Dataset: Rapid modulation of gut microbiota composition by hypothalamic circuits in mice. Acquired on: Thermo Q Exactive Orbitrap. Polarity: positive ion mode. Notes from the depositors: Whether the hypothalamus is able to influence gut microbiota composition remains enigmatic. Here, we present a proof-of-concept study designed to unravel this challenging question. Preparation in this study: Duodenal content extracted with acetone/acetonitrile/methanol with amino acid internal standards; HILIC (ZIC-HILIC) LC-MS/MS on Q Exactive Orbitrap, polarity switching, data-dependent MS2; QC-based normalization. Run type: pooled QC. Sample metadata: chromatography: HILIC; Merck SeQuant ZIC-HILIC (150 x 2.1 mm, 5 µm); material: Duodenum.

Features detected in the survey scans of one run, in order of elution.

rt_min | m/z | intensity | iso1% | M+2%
10.85 | 233.078 | 1.1e5 | - | -
10.85 | 147.084 | 6.3e4 | - | -
10.85 | 161.107 | 6.1e4 | - | -
10.85 | 268.104 | 5.9e4 | - | -
10.85 | 130.123 | 5.1e4 | - | -
10.85 | 178.123 | 4.2e4 | - | -
10.85 | 149.071 | 3.4e4 | - | -
10.90 | 79.992 | 9.8e5 | - | -
10.90 | 79.992 | 8.8e5 | - | -
10.90 | 80.987 | 6.3e5 | - | -
10.90 | 458.770 | 5.5e5 | - | -
10.90 | 79.970 | 4.6e5 | - | -
10.90 | 376.806 | 3.2e5 | - | -
10.90 | 79.994 | 3.2e5 | - | -
10.90 | 79.993 | 3.1e5 | - | -
10.90 | 79.985 | 3.0e5 | - | -
10.90 | 126.921 | 1.9e5 | - | -
10.95 | 310.176 | 3.4e5 | 27 | -
10.95 | 121.016 | 1.6e5 | - | -
10.95 | 95.056 | 6.3e4 | - | -
10.95 | 91.095 | 3.5e4 | - | -
11.01 | 177.102 | 4.3e5 | 12 | -
11.01 | 148.004 | 4.1e5 | - | -
11.01 | 185.960 | 3.5e5 | - | -
11.01 | 156.042 | 2.9e5 | - | -
11.01 | 141.066 | 2.6e5 | - | -
11.01 | 157.097 | 1.5e5 | - | -
11.06 | 138.091 | 4.3e5 | 11 | -
11.06 | 152.022 | 3.9e5 | - | -
11.06 | 160.076 | 2.7e5 | - | -
11.06 | 172.097 | 6.8e4 | - | -
11.06 | 154.020 | 4.1e4 | - | -
11.06 | 147.162 | 3.7e4 | - | -
11.06 | 172.133 | 2.5e4 | - | -
11.11 | 162.076 | 5.0e5 | - | -
11.11 | 245.186 | 2.3e5 | - | -
11.11 | 215.139 | 2.1e5 | - | -
11.11 | 157.108 | 1.7e5 | - | -
11.11 | 347.192 | 1.6e5 | - | -
11.11 | 147.076 | 1.6e5 | - | -
11.11 | 129.139 | 1.4e5 | - | -
11.11 | 306.165 | 7.1e4 | - | -
11.11 | 786.598 | 5.8e4 | - | -
11.11 | 124.059 | 2.9e4 | - | -
11.17 | 148.097 | 8.1e5 | - | -
11.17 | 90.057 | 7.9e5 | - | -
11.17 | 102.055 | 7.0e5 | - | -
11.17 | 91.052 | 6.3e5 | - | -
11.17 | 90.078 | 5.4e5 | - | -
11.17 | 213.123 | 4.1e5 | - | -
11.17 | 117.066 | 3.9e5 | - | -
11.17 | 90.033 | 2.1e5 | - | -
11.17 | 333.177 | 1.3e5 | - | -
11.17 | 111.092 | 9.2e4 | - | -
11.17 | 81.064 | 6.6e4 | - | -
11.22 | 79.029 | 6.9e5 | - | -
11.22 | 239.102 | 2.6e5 | - | -
11.22 | 172.031 | 2.3e5 | - | -
11.22 | 83.080 | 2.2e5 | - | -
11.22 | 144.081 | 9.6e4 | - | -
11.22 | 124.074 | 6.0e4 | - | -
11.22 | 759.571 | 4.3e4 | - | -
11.27 | 72.055 | 6.4e5 | - | -
11.27 | 87.079 | 6.1e5 | - | -
11.27 | 67.042 | 5.7e5 | - | -
11.27 | 115.050 | 2.3e5 | - | -
11.27 | 125.071 | 1.7e5 | - | -
11.27 | 432.280 | 1.2e5 | - | -
11.27 | 195.123 | 1.1e5 | - | -
11.27 | 128.082 | 1.1e5 | - | -
11.27 | 92.002 | 8.1e4 | - | -
11.27 | 114.055 | 7.8e4 | - | -
11.27 | 74.060 | 7.5e4 | - | -
11.27 | 374.203 | 6.5e4 | - | -
11.33 | 247.057 | 8.6e5 | - | -
11.33 | 132.066 | 4.1e5 | - | -
11.33 | 132.108 | 2.5e5 | - | -
11.33 | 175.107 | 1.8e5 | - | -
11.33 | 83.081 | 1.7e5 | - | -
11.33 | 90.079 | 1.4e5 | - | -
11.33 | 192.102 | 6.2e4 | - | -
11.33 | 238.099 | 5.6e4 | - | -
11.38 | 115.070 | 9.4e5 | - | -
11.38 | 144.102 | 7.7e5 | - | -
11.38 | 66.034 | 2.7e5 | - | -
11.38 | 83.040 | 2.3e5 | - | -
11.38 | 407.228 | 1.3e5 | - | -
11.38 | 151.096 | 8.8e4 | - | -
11.38 | 300.201 | 6.7e4 | - | -
11.43 | 137.046 | 9.9e5 | - | -
11.43 | 189.123 | 7.9e5 | - | -
11.43 | 156.964 | 2.8e5 | - | -
11.43 | 112.023 | 2.3e5 | - | -
11.43 | 92.016 | 1.2e5 | - | -
11.43 | 97.076 | 7.1e4 | - | -
11.43 | 138.116 | 6.3e4 | - | -
11.43 | 97.063 | 4.8e4 | - | -
11.43 | 212.149 | 4.1e4 | - | -
11.43 | 146.092 | 3.8e4 | - | -
11.49 | 122.063 | 3.3e5 | - | -
11.49 | 114.062 | 1.7e5 | - | -
11.49 | 89.071 | 9.6e4 | - | -
11.49 | 96.057 | 6.3e4 | - | -
11.49 | 103.054 | 3.6e4 | - | -
11.49 | 161.079 | 3.2e4 | - | -
11.49 | 87.100 | 2.7e4 | - | -
11.54 | 192.024 | 8.4e5 | - | -
11.54 | 173.092 | 7.5e5 | - | -
11.54 | 62.060 | 6.5e5 | - | -
11.54 | 67.042 | 5.5e5 | - | -
11.54 | 84.044 | 3.3e5 | - | -
11.54 | 149.058 | 1.9e5 | - | -
11.54 | 171.076 | 1.6e5 | - | -
11.54 | 227.125 | 1.3e5 | - | -
11.54 | 461.235 | 6.8e4 | - | -
11.54 | 107.060 | 5.6e4 | - | -
11.54 | 89.079 | 3.9e4 | - | -
11.54 | 174.087 | 3.4e4 | - | -
11.54 | 256.175 | 3.4e4 | - | -
11.54 | 159.113 | 3.0e4 | - | -
11.59 | 182.985 | 5.9e5 | - | -
11.59 | 243.183 | 3.4e5 | - | -
11.59 | 219.097 | 1.8e5 | - | -
11.59 | 179.048 | 1.7e5 | - | -
11.59 | 485.359 | 1.5e5 | - | -
11.59 | 106.052 | 1.2e5 | - | -
11.59 | 131.118 | 5.9e4 | - | -
11.59 | 219.134 | 4.5e4 | - | -
11.59 | 228.196 | 4.5e4 | - | -
11.59 | 148.043 | 3.8e4 | - | -
11.65 | 352.055 | 7.4e5 | - | -
11.65 | 90.976 | 6.0e5 | - | -
11.65 | 348.070 | 5.6e5 | 13 | -
11.65 | 191.103 | 2.3e5 | - | -
11.65 | 114.062 | 1.7e5 | - | -
11.65 | 81.042 | 1.3e5 | - | -
11.65 | 130.109 | 1.2e5 | - | -
11.65 | 144.048 | 1.1e5 | - | -
11.65 | 188.128 | 8.9e4 | - | -
11.65 | 110.060 | 8.2e4 | - | -
11.65 | 146.118 | 5.5e4 | - | -
11.65 | 215.139 | 5.2e4 | - | -
11.65 | 109.072 | 4.7e4 | - | -
11.65 | 114.128 | 4.5e4 | - | -
11.65 | 204.087 | 3.6e4 | - | -
11.65 | 173.128 | 3.3e4 | - | -
11.70 | 374.037 | 4.0e5 | - | -
11.70 | 83.064 | 3.5e5 | - | -
11.70 | 122.071 | 2.8e5 | - | -
11.70 | 64.018 | 2.1e5 | - | -
11.70 | 214.006 | 1.4e5 | - | -
11.70 | 370.052 | 1.0e5 | - | -
11.70 | 281.994 | 9.0e4 | - | -
11.70 | 510.012 | 9.0e4 | - | -
11.70 | 365.105 | 8.3e4 | - | -
11.70 | 260.012 | 4.9e4 | - | -
11.70 | 80.033 | 4.5e4 | - | -
11.70 | 159.124 | 3.5e4 | - | -
11.70 | 123.100 | 2.8e4 | - | -
11.70 | 225.207 | 2.5e4 | - | -
11.76 | 702.863 | 8.7e5 | - | -
11.76 | 240.967 | 7.9e5 | - | -
11.76 | 231.170 | 6.9e5 | - | -
11.76 | 308.954 | 6.5e5 | - | -
11.76 | 199.991 | 6.4e5 | - | -
11.76 | 106.039 | 5.7e5 | - | -
11.76 | 770.851 | 5.7e5 | - | -
11.76 | 376.942 | 5.6e5 | - | -
11.76 | 838.838 | 4.1e5 | - | -
11.76 | 65.013 | 3.9e5 | - | -
11.76 | 444.929 | 3.6e5 | - | -
11.76 | 512.917 | 2.8e5 | - | -
11.76 | 134.019 | 1.7e5 | - | -
11.76 | 146.019 | 1.6e5 | - | -
11.76 | 82.026 | 1.4e5 | - | -
11.76 | 217.104 | 1.4e5 | - | -
11.76 | 82.053 | 8.8e4 | - | -
11.76 | 95.056 | 5.0e4 | - | -
11.76 | 111.044 | 4.0e4 | - | -
11.76 | 115.073 | 4.0e4 | - | -
11.76 | 83.048 | 2.9e4 | - | -
11.81 | 115.070 | 9.8e5 | - | -
11.81 | 327.015 | 4.7e5 | - | -
11.81 | 230.096 | 3.9e5 | - | -
11.81 | 90.974 | 3.6e5 | - | -
11.81 | 395.003 | 3.3e5 | - | -
11.81 | 64.013 | 2.4e5 | - | -
11.81 | 121.065 | 1.9e5 | - | -
11.81 | 64.013 | 1.2e5 | - | -
11.81 | 105.072 | 1.2e5 | - | -
11.81 | 105.035 | 6.7e4 | - | -
11.81 | 311.929 | 6.2e4 | - | -
11.81 | 135.003 | 5.9e4 | - | -
11.81 | 392.034 | 5.7e4 | - | -
11.81 | 139.095 | 5.7e4 | - | -
11.81 | 154.097 | 5.2e4 | - | -
11.81 | 147.084 | 4.8e4 | - | -
11.81 | 142.097 | 3.1e4 | - | -
11.86 | 259.028 | 6.8e5 | - | -
11.86 | 459.940 | 2.7e5 | - | -
